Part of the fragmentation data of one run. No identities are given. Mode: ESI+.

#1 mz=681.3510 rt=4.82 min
166.0888 9
176.1106 11
192.1034 100
193.1074 13
194.1185 13
204.1056 13
220.1017 33
221.1047 10
248.0661 8
264.0964 17
266.1048 70
291.1691 9
292.1865 8
293.1865 28
301.1603 18
303.1724 35
304.1677 12
318.1753 11
319.1922 9
329.1874 11
343.1659 30
344.1815 11
355.2664 21
357.1916 10
389.1726 59
390.1717 39
391.1872 38
468.2475 16
494.2663 13
518.2181 8
554.2501 17
556.2676 20
593.3232 12
679.3193 27
679.3420 28
681.3503 37

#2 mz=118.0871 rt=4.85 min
116.0307 8
118.0876 100

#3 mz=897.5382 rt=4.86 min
81.0698 2
159.1187 2
199.1499 3
235.1082 3
235.1698 2
241.1960 2
247.1749 6
261.1862 4
313.2168 2
337.2554 7
353.2509 3
355.2654 72
356.2675 16
369.2469 2
371.2621 3
373.2769 100
374.2807 30
387.2514 5
389.2682 3
391.2863 12
392.2887 4
405.2675 8
407.2807 2
408.2841 3
781.5577 3
782.5700 2
797.5603 3
798.5557 4
799.5696 23
800.5789 9
801.5840 3
817.5696 3
818.5898 2
897.5412 4

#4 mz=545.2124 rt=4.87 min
81.0699 16
110.0751 16
141.1007 12
145.0888 16
168.9800 12
173.1032 12
215.1512 12
225.1417 12
299.1084 15
299.1811 59
300.1843 24
348.7148 14
373.2743 15
374.2899 14
403.1561 12
405.1842 17
411.2152 25
413.2888 12
415.3184 13
418.7687 13
429.2367 16
429.2997 100
430.3068 25
439.1494 12
458.3170 15
463.1930 13
481.2429 15
498.4963 15
519.0106 12
527.2028 32
528.2143 29
538.8256 12
542.2899 17
542.3340 18
543.1949 17
543.3076 25

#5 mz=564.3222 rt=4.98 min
105.0748 7
158.1138 7
169.1015 7
170.1127 8
171.1229 10
180.1065 9
213.1680 14
227.1860 7
241.1925 8
262.1624 7
285.1902 9
331.2277 8
337.2554 9
349.3859 7
355.2634 10
363.3658 10
400.0312 7
411.2169 8
413.2442 10
413.3084 78
414.3087 54
415.3100 11
428.3148 13
431.3199 100
432.3279 13
435.2596 7
445.7311 8
449.3305 18
466.3533 50
467.3346 11
469.3047 8
471.3087 37
484.3577 10
545.2043 17
561.3375 12
562.3314 13

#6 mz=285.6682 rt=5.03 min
118.1347 8
130.0497 6
136.0490 9
142.0464 11
158.1082 12
159.1194 11
171.0858 9
173.0923 7
187.1479 7
194.0995 7
197.0652 8
197.1060 7
201.1369 8
206.1191 13
215.1216 68
217.0652 8
217.1669 9
224.1267 100
225.1299 11
230.2093 7
233.0872 11
233.1325 41
239.1840 7
242.1381 39
243.1266 7
244.0999 6
251.1449 43
252.1425 16
254.1513 8
260.1465 55
262.8747 9
263.1596 19
272.1593 36
274.1491 8
283.1281 11

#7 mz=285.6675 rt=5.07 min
95.0853 13
119.0841 10
131.0911 11
143.0591 13
178.1030 8
185.0872 10
187.1108 8
189.0246 9
190.0946 12
192.1025 8
194.1202 8
202.1142 9
205.0919 10
206.1199 27
213.1778 7
215.1217 71
217.0750 8
218.1271 11
224.1296 100
227.1372 12
233.1301 85
242.1378 59
243.1407 11
245.1537 14
251.1445 56
252.1441 12
254.1544 17
260.1496 83
263.1572 39
269.1061 12
269.1761 10
271.1327 16
272.1581 84
274.1601 38
283.1653 25

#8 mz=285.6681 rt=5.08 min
119.0557 9
119.0877 11
144.0626 14
145.1023 20
151.0547 16
159.1193 12
160.1258 10
160.9471 12
163.1457 11
166.0856 9
183.0894 21
186.1068 10
187.0533 9
187.1094 11
189.0436 10
196.0986 21
203.0545 11
203.1096 12
206.1144 23
207.1168 12
215.1234 56
224.1264 90
226.1670 10
233.1330 100
242.1401 51
245.1469 14
251.1411 59
253.1105 11
254.1510 11
260.1491 88
262.1532 10
262.8359 14
265.1576 12
269.1155 10
272.1562 97
274.1590 30

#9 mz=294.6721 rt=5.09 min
78.9593 40
81.0704 55
85.0294 35
91.0575 35
117.0675 32
131.9739 32
139.0106 62
141.0941 32
145.1006 46
156.0396 29
159.1132 50
172.0628 35
200.0825 33
205.0910 83
205.9907 27
213.0949 37
214.1071 39
217.0975 60
223.0984 40
224.1026 34
226.1142 39
229.0351 28
232.1128 46
233.2128 39
244.1219 50
245.1210 29
251.1460 40
253.1997 60
255.2077 30
266.1469 46
272.1481 54
278.1823 32
281.1555 32
284.1495 40
292.9706 44
293.1402 100

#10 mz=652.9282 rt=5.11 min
159.1190 9
161.1348 15
186.1207 4
195.1373 8
229.1579 5
299.1430 5
301.1627 6
337.2579 8
355.2667 45
356.2649 15
373.2749 16
411.2207 6
429.2363 26
430.2380 7
436.2425 5
446.1825 5
447.2410 35
448.2377 7
465.2522 34
466.2517 13
483.2607 12
509.3022 6
537.7083 5
586.0927 7
606.3958 6
614.4002 11
614.8859 8
623.9109 5
632.4171 92
632.9170 100
633.4110 24
633.9116 17
634.4069 20
641.4251 12
641.9189 15
652.9235 7

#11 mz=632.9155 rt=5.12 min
159.1180 16
161.1332 11
175.1483 15
195.1381 10
199.1496 13
200.1581 9
207.1399 13
248.1741 9
257.1318 8
284.1225 8
301.1597 24
337.2494 17
338.2733 8
355.2669 100
356.2663 26
357.2648 9
367.1753 9
373.2786 68
374.2761 12
411.2250 20
412.2254 15
429.2350 17
430.2303 20
431.1781 11
447.2449 71
448.2447 12
465.2550 56
466.2546 8
483.2576 13
600.7032 9
605.3940 10
615.2876 9
623.9260 14
630.3111 8
631.3161 11
632.9108 64

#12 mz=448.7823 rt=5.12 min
159.1203 14
161.1331 19
173.1370 13
185.1369 19
199.1491 12
223.1528 13
231.1718 13
262.7042 13
287.2074 11
321.1609 12
338.2460 11
353.2463 11
355.2623 100
373.2741 31
375.2854 19
385.2581 14
392.2436 23
393.2105 21
396.3190 23
401.2540 46
409.2350 12
409.7549 25
410.2560 34
411.2334 14
414.3144 15
415.3484 18
421.2778 12
428.2702 40
428.7742 13
429.2330 43
430.2421 23
431.3185 21
437.2740 47
437.7801 26
446.2682 13
447.2447 86

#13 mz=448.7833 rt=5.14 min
131.0871 17
145.1030 23
159.1192 22
181.1217 17
199.1493 17
225.1685 17
227.1485 18
237.1569 20
279.2137 16
353.2535 29
355.2636 81
356.2591 36
373.2804 53
374.2748 24
389.2729 24
391.2873 30
401.2562 45
409.7551 36
410.2593 45
411.2198 27
412.2391 17
413.2954 15
418.2567 21
427.2130 25
427.2600 39
428.2679 29
429.2338 32
431.3152 41
436.2694 32
436.7529 19
437.2772 53
437.7785 43
445.2227 39
446.2374 17
446.2818 31
447.2437 100

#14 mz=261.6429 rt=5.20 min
81.0692 4
85.0646 4
132.0885 4
152.0641 5
159.1182 4
161.0844 4
164.0889 9
167.0292 5
175.0702 4
176.0803 7
177.0747 4
179.0848 5
182.0985 4
184.1009 7
185.0800 4
187.1161 4
189.0478 5
189.0882 8
190.1156 6
191.1024 9
195.0343 4
200.1091 12
214.1149 8
223.0939 5
223.1202 17
224.1186 5
232.1223 46
234.0770 5
234.1085 5
234.1651 4
241.0892 5
241.1281 100
243.1723 4
245.1867 4
250.1099 7
250.1347 29

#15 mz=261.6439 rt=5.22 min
79.0310 6
121.1013 8
135.1206 7
143.0962 12
144.0452 6
159.1156 8
165.0678 6
165.1709 7
166.0843 7
173.0914 12
175.0438 6
177.0333 7
178.1084 13
185.9944 6
193.0146 7
196.0982 6
200.1139 9
202.0949 9
214.1143 20
217.0808 9
218.1280 9
223.1173 49
231.0817 7
231.1121 8
232.1239 51
240.1128 9
241.0849 6
241.1289 100
249.1649 6
250.0988 6
250.1351 43
253.1446 16
254.1476 7
259.1434 8

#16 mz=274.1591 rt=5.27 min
113.9641 20
125.1067 33
133.1052 46
144.0923 25
145.1050 47
150.0704 33
159.0340 27
163.0184 36
164.0794 42
172.0867 24
192.1148 29
193.0521 20
196.0841 49
196.1493 22
201.0014 34
207.1082 23
210.1144 26
215.1221 62
216.1265 26
223.1235 26
224.1217 89
230.0776 21
232.1250 33
233.1295 100
237.2283 28
238.0239 23
241.1280 39
242.1252 35
254.1487 76
256.1563 45
260.1462 59
262.1467 27
262.9904 22
263.1598 69
272.1612 76
274.1577 53

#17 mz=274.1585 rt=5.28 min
99.0306 32
113.9631 28
131.0877 22
139.0766 27
139.8182 35
149.1409 34
159.1169 34
164.0857 38
167.0800 31
169.0716 31
175.0773 30
180.0912 27
187.1095 44
189.0401 24
195.1372 58
198.0961 24
199.1014 53
202.0923 23
206.1181 29
210.1596 34
218.1225 27
223.1179 43
224.1246 87
225.0108 24
233.1347 61
239.1796 30
242.1385 63
250.1339 83
256.1660 100
258.1725 29
260.1560 79
261.1499 34
262.1165 32
263.1169 43
263.1469 85
266.7366 26

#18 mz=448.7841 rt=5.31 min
81.0687 20
133.0649 37
185.1348 14
225.1707 14
255.1882 14
255.2222 18
297.1429 24
301.2141 18
335.2364 22
353.2475 36
354.2467 22
355.2730 35
371.2680 15
393.2691 15
411.2349 20
411.2843 24
413.3066 16
418.2623 16
419.2636 15
427.2202 24
427.2648 52
427.3561 15
427.7647 44
428.2581 26
429.1904 16
429.2284 37
435.2661 44
436.2733 99
436.7701 100
437.2764 68
437.7773 40
445.2271 52
445.2609 20
446.2795 57
446.7784 67
447.2414 35

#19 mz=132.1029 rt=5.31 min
86.0957 100
119.0252 2
132.1037 77

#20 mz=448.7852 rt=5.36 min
131.0873 20
133.0662 72
133.1048 20
134.0695 18
161.1312 18
163.1176 13
193.1308 14
210.1409 13
297.1379 28
343.2667 14
355.2626 16
373.2763 19
389.2634 18
393.2116 20
393.2798 25
394.2852 14
401.7475 14
402.7711 20
410.7593 19
411.2906 23
414.3105 15
416.3275 24
419.2650 28
419.7609 21
424.7583 17
428.2683 39
428.7755 18
429.2030 20
429.2317 17
430.3175 13
437.2775 29
437.7759 18
438.2734 20
446.2236 20
446.2872 55
447.2424 100

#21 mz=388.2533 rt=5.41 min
119.0854 12
121.1012 16
122.1061 12
123.1199 14
131.0858 17
133.1004 10
145.1027 13
147.1183 10
150.0977 11
157.1030 12
159.1207 20
161.1297 12
173.1366 31
175.1142 12
183.1206 13
193.1216 9
197.1313 12
199.1485 9
211.1517 10
229.1948 14
239.1792 19
245.1892 10
257.1880 20
275.1971 19
293.2151 28
333.3120 9
337.2577 21
343.2630 10
351.2637 9
353.2516 25
355.2638 97
371.2312 50
372.1622 9
373.2393 10
373.2755 100
388.2534 85

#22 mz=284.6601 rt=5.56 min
83.0460 12
95.0907 13
131.9762 10
161.1340 12
163.0804 11
169.0905 19
174.1002 15
176.1037 13
179.0382 11
189.0858 11
190.0621 16
190.9727 13
195.0833 18
195.1039 21
204.0940 16
205.0019 11
207.0974 16
213.1247 11
214.1167 50
221.0464 17
223.1216 100
224.1171 15
232.1261 74
233.1300 29
239.2885 13
241.1321 65
250.1399 19
251.1430 13
253.1373 69
255.0942 16
261.8603 14
267.1158 17
271.1446 42
273.1497 19

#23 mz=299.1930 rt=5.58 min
93.0418 6
95.0829 23
110.0716 6
120.0129 8
120.0538 8
121.1123 9
122.1046 6
123.1103 13
124.0709 15
127.1546 10
133.0643 6
147.0734 8
153.0957 5
156.0494 5
156.0780 19
157.0607 7
157.1030 8
161.1310 6
163.1508 17
164.1309 7
169.0858 5
177.1745 7
183.0307 6
217.1676 8
223.1724 9
228.0895 9
240.1418 7
248.1362 7
254.2018 7
256.1207 7
279.2367 8
281.2455 7
283.1747 37
283.2766 6
285.1750 5
299.1955 100

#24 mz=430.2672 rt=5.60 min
107.0846 9
119.0856 23
129.0729 8
145.1087 9
159.1199 25
161.1346 14
163.1127 9
175.1170 9
177.1300 10
181.1236 10
183.1184 14
189.1362 19
211.1452 10
213.1678 8
223.1626 9
231.1785 8
262.0600 9
320.2610 8
324.2529 10
355.1967 15
355.2665 15
356.2753 9
357.2802 9
373.2662 29
374.2780 21
375.2893 24
389.2716 18
391.2823 9
405.2726 10
413.1869 9
413.3086 15
415.0804 8
419.2783 8
427.7612 35
428.2673 26
430.2687 100

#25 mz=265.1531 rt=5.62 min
95.0832 6
107.0878 13
130.0760 6
157.0624 7
157.1020 7
169.0741 10
170.0813 13
171.1178 9
176.0762 11
188.0974 5
199.0695 7
203.0599 6
206.1197 13
213.2293 9
215.1242 17
221.0734 8
222.0497 6
224.1277 100
225.1322 20
232.1243 8
233.1327 95
241.1294 25
242.1400 69
245.0846 9
249.1285 6
251.1400 16
253.1462 13
253.8465 6
254.0801 6
254.1492 54
263.1598 19
265.1519 16

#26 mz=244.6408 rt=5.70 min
79.0556 3
81.0324 4
81.0704 5
121.0333 5
128.0693 4
131.0894 3
135.0614 7
152.0838 5
160.1481 3
163.0781 3
170.0806 7
177.0874 7
183.0555 3
183.0892 6
184.0966 15
191.1048 4
205.0562 6
206.1172 12
215.1259 6
224.1255 53
225.1203 4
230.0800 6
231.1341 4
233.1313 63
233.8526 4
234.1357 4
236.1409 4
237.1282 4
240.2911 4
242.1391 100
243.1288 5

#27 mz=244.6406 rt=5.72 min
81.0700 5
95.0896 4
97.9707 7
117.0647 4
119.0855 4
127.0424 3
131.0902 3
144.0861 3
147.1191 3
154.0656 4
159.1182 4
170.0781 3
171.0835 3
175.1484 4
184.0985 4
184.1204 5
185.0484 4
186.7989 3
195.0981 3
197.1033 3
206.1185 9
207.0802 4
208.1049 4
210.0919 3
211.1002 4
215.1261 7
224.1267 47
227.1754 3
229.0781 3
230.0708 3
233.1329 90
233.2911 5
235.0653 3
239.1895 5
241.1303 4
242.1382 100

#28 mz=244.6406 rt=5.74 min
83.0177 7
95.0850 7
105.0695 4
115.0584 4
122.0460 4
150.0459 5
166.0730 4
169.0723 7
176.0792 4
179.0836 4
180.1310 4
186.0912 4
191.0386 4
196.0925 4
197.1100 12
203.0606 5
203.1005 7
206.1143 9
209.0521 7
214.1160 4
215.1223 11
218.1593 3
220.0757 4
224.1290 34
225.1665 9
229.0511 4
232.8394 5
233.0942 4
233.1328 89
233.2941 4
234.1385 5
242.1378 100

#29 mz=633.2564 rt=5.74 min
174.0928 5
225.1042 5
227.1873 4
229.0981 6
255.1112 9
256.1212 4
271.1494 4
286.1372 9
299.1415 84
300.1382 10
301.1263 6
301.1548 5
327.1374 11
355.2657 53
356.2650 14
373.2782 16
385.1905 5
399.1590 6
411.2224 5
427.1488 4
429.1650 7
429.2316 18
430.2384 7
437.7727 4
447.2425 16
448.2452 8
465.2520 25
466.2615 8
467.2673 5
483.2680 8
515.2275 7
614.4008 5
623.4031 11
623.9091 8
631.4064 6
633.2575 100

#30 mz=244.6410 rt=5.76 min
81.0698 2
105.0676 4
119.0898 3
139.0146 3
144.0609 3
145.1020 5
147.1133 3
152.0599 3
159.1176 3
161.0633 4
172.1227 3
173.9864 3
176.0819 3
177.0932 4
178.0865 3
180.0927 3
181.0988 3
182.1003 4
188.1045 2
192.0916 2
196.0901 3
197.1225 3
200.1531 2
206.1151 7
207.7693 3
215.1179 7
219.0728 3
224.1282 38
225.1314 5
233.0679 3
233.1340 58
241.1983 3
242.1388 100
243.1405 7

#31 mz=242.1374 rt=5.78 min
81.0710 18
95.0838 14
105.0763 11
113.0962 8
119.0846 12
133.1040 5
142.0789 6
144.1022 8
147.1218 6
148.0608 17
170.0824 8
177.0915 7
184.0804 11
187.1050 8
194.0775 9
195.0152 6
197.1008 8
199.0689 5
204.1091 12
212.1018 6
221.1543 14
224.1296 70
226.1738 6
227.1620 8
233.1050 8
233.1331 100
239.1054 12
242.1345 60

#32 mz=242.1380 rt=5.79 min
79.0523 8
81.0666 6
82.0715 7
105.0703 9
107.0784 5
115.0394 12
120.0193 6
133.0676 6
147.1193 8
157.1080 10
158.1094 7
159.1033 5
161.0760 8
163.1511 8
164.0803 9
167.0759 10
170.0683 10
176.0316 5
194.1090 6
196.0887 5
196.1406 5
202.0440 6
206.1154 5
207.1419 6
215.1205 14
224.1297 36
228.2661 8
231.0699 5
233.1318 70
242.1376 100

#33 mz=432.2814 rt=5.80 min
86.0975 4
115.0535 6
116.0620 4
119.0884 6
133.0639 6
133.1008 5
159.1178 6
161.1351 5
167.1455 6
169.1173 4
187.1559 5
194.1528 4
199.1503 5
213.1631 8
215.1846 4
232.1968 4
235.1635 4
239.1851 6
246.1913 4
254.2029 6
263.2622 4
297.1407 6
300.1608 5
347.2527 4
373.2762 9
389.4807 5
391.2747 4
395.2933 7
397.3167 7
402.2633 4
413.3064 50
413.6841 4
414.3190 6
415.3210 14
416.3373 4
432.2791 100

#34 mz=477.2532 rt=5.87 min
79.0516 7
81.0695 7
123.1189 6
187.1092 7
226.1684 6
271.1537 9
279.1301 8
281.1134 7
297.1214 13
299.1362 11
315.0938 6
332.1835 8
333.0612 8
392.2012 16
395.2129 8
413.2420 25
419.6935 7
430.2912 10
431.2550 52
432.2507 9
449.2578 100
450.2091 39
450.2634 51
451.2569 9
455.4187 7
457.2751 8
458.3492 7
460.1927 16
461.1907 9
462.1974 12
467.2702 8
468.2708 11
474.3332 16
475.3051 10
475.3429 14
477.2548 16

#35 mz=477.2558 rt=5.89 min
85.0312 3
94.0666 4
105.0363 3
133.0575 3
170.0909 4
187.9190 3
204.1055 4
224.1058 3
236.1761 4
256.0914 3
268.7339 3
273.1309 3
279.1510 4
297.1204 4
299.1377 4
300.1514 4
339.1307 4
359.1654 3
380.2115 3
395.2162 5
395.2375 4
409.2699 3
413.2345 8
414.2436 6
431.2564 25
432.2458 5
446.7233 3
448.7499 4
449.2589 100
450.2644 19
451.2696 4
452.2144 15
460.1863 3
463.1614 3
467.2713 4
475.3405 8

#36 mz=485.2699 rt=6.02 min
103.0412 6
136.0739 7
162.1138 100
163.1191 18
170.0894 6
187.1505 7
191.1126 6
199.1467 6
212.2095 6
227.1430 7
239.1266 6
263.1195 6
299.0903 8
300.1516 7
310.1315 7
337.6599 6
342.2650 6
345.1724 6
357.2794 8
394.1305 6
404.1702 6
426.1951 32
428.3003 19
429.3093 9
437.2657 8
438.2548 8
446.3001 7
447.2084 6
448.0764 6
465.3185 8
471.2477 8
482.2864 11
482.3707 6
483.2646 8
483.3637 23
485.2679 73

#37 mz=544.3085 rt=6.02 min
162.1138 100
163.1194 4
184.0738 3
341.1928 4
383.2046 3
485.2372 7
486.2304 2
498.4881 2
507.5178 2
541.2894 2
542.2488 2
542.3826 3
544.3076 60

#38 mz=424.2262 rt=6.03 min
120.0798 31
143.0852 8
148.0762 19
157.1055 7
165.0455 9
167.0879 12
191.1593 9
201.1419 9
201.1662 7
202.1042 7
202.1213 8
213.1103 8
214.1272 16
217.0874 9
222.1258 11
229.1334 9
230.1380 8
231.1531 100
232.1486 17
245.1487 8
277.1521 20
333.1965 25
335.1800 9
341.2318 9
353.2535 31
355.2631 9
371.2481 10
373.2779 14
380.2065 12
389.2261 9
389.2698 22
391.8957 12
405.2520 11
407.2404 12
422.2004 8
424.2305 70

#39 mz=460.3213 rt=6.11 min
91.9830 4
110.0707 7
126.0885 5
176.0437 5
189.0971 5
193.1291 5
206.1667 5
215.0916 6
236.2057 5
249.1416 6
285.2025 6
286.2239 6
286.9375 4
290.1041 4
290.1470 5
291.1569 4
295.2399 6
303.1821 6
370.6952 5
371.2426 5
407.7158 5
414.2591 7
414.3147 27
415.3094 7
417.7691 5
424.2502 5
428.4509 6
440.3228 5
444.3098 5
446.4069 4
457.3413 6
458.1896 8
458.3053 8
458.3420 9
458.6656 5
460.3193 100

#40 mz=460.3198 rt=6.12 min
107.0822 7
119.0856 7
121.1054 14
122.0758 12
123.1141 8
157.1000 8
159.1153 12
161.0900 7
180.1022 14
192.1868 7
194.0803 8
215.1009 7
231.1235 7
251.1857 9
253.1671 7
276.1620 7
292.2302 8
303.1783 7
319.2048 7
321.1493 7
337.2176 7
339.2283 8
362.1763 8
397.2366 8
407.2068 7
414.3126 15
415.2104 8
415.3206 15
415.6790 7
423.2792 11
428.3226 18
444.7818 7
446.3257 8
457.2989 10
458.2553 12
460.3200 100

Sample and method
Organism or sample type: Mus musculus
Instrument: maXis
Strain: C57Bl/6
Time: 11 months
Genotype: Cd8a knockout
Material: feces
Extract: ethanol-water (9:1)
Antibiotics: none
Method: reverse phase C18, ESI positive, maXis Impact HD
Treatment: high-fat diet
Health: NASH, HCC, CD8KO
Dataset: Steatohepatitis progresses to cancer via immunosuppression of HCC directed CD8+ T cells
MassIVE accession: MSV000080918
